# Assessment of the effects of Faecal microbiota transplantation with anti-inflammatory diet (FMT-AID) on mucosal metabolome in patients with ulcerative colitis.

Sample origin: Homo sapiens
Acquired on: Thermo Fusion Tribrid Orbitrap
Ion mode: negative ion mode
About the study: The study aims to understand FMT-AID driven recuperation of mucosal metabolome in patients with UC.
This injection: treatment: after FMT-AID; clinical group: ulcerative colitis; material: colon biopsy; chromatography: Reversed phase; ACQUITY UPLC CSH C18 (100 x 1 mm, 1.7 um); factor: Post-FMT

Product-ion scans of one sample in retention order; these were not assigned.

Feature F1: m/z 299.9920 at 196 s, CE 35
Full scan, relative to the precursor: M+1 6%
58.9440:3 78.9585:8 96.9691:8 116.0630:3 123.9014:9 129.8670:3 129.9356:4 141.9122:4 155.9875:3 157.9312:3 158.0032:8 185.9984:5 187.8637:4 187.9415:13 188.0136:100 201.9929:9 223.9717:3 231.8528:7 231.9305:5 231.9629:3 232.0033:64 263.8518:5

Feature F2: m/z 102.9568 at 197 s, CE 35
52.4675:100 53.3007:99 77.4225:94 82.4250:98 90.2361:97

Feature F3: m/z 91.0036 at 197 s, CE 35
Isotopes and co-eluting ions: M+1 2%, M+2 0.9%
50.3156:95 50.3221:87 55.6516:94 67.4850:100 86.0107:88

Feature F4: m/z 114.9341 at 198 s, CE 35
56.3933:6 69.8223:6 97.9309:100 100.6315:6 103.6331:5 104.2894:6 108.8513:6 114.9336:94

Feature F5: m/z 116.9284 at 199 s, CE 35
99.9254:100 100.9256:2 116.9280:100

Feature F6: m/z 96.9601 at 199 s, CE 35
78.9586:33 79.9570:34 96.9597:100

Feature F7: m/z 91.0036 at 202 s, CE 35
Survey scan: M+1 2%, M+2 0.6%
58.0467:84 62.0087:100 66.0505:100 75.9749:94

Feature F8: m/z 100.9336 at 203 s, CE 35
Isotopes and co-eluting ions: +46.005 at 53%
50.5884:100 53.8834:74 58.7915:73 63.9286:79 64.1463:75 96.5118:71

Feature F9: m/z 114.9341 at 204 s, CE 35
50.9674:7 97.9309:100 98.0597:7 114.9336:97

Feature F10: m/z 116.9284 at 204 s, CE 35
99.9254:100 116.9280:100

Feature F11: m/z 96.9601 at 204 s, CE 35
78.9587:34 79.9570:35 96.9597:100

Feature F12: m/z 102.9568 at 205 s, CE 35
53.5619:80 54.1255:82 54.8065:87 60.2919:93 75.0084:100 92.4064:99

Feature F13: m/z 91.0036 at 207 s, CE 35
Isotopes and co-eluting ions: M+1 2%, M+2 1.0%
55.7925:88 68.8727:92 68.8823:100 73.3570:92 73.8714:91 88.0725:99

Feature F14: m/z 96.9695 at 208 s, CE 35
78.9586:100 79.9570:97

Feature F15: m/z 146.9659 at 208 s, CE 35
56.0101:6 61.9880:100 78.0129:6 89.0239:7 102.9316:36 102.9374:9 115.0214:6

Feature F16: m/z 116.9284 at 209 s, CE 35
99.9254:100 116.9280:91

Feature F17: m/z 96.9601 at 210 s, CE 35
78.9587:36 79.9570:40 96.9597:100

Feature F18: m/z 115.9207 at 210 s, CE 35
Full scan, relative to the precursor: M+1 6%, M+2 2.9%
98.0241:3 99.9254:100 115.9203:91

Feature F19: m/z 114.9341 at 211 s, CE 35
58.7786:7 59.5227:7 61.8217:6 67.8175:6 84.6040:6 86.4039:6 97.9310:100 108.1918:6 114.9337:88

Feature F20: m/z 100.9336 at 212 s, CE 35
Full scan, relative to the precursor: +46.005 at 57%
54.6203:81 62.5459:100 65.6960:81 90.8020:79 100.9330:99

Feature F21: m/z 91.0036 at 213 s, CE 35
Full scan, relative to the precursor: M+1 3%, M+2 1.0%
50.2712:98 51.6348:100 52.8560:100 87.3195:86

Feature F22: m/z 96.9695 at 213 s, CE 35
78.9586:93 79.9570:100

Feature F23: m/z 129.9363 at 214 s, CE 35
61.9880:100 64.4505:13 64.8083:11 77.1029:12 86.1399:13 88.0399:39 93.3858:12 94.4190:12 94.5990:13 95.7648:13 121.3704:13 124.6364:14

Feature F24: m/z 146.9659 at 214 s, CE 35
59.0323:4 61.9880:100 62.0096:5 84.9306:6 84.9373:6 100.9253:6 102.9316:29 102.9375:6 102.9482:6 131.0616:5

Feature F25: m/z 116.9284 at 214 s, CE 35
99.9254:100 116.9281:90

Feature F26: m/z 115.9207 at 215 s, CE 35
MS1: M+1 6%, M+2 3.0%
83.9306:2 98.0241:3 99.9254:100 115.9203:88

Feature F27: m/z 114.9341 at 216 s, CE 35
50.5248:6 55.7875:7 57.4304:6 64.1778:7 70.3772:6 72.2895:6 75.2923:7 97.9309:100 114.9335:81

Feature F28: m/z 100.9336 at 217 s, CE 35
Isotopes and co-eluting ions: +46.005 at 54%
50.9456:82 99.1142:85 100.9328:100

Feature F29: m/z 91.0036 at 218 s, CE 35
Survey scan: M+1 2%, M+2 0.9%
54.5486:73 62.8117:79 63.3294:93 66.0496:100 75.3465:95 87.8132:83

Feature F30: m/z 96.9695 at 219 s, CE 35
78.9586:98 79.9569:100
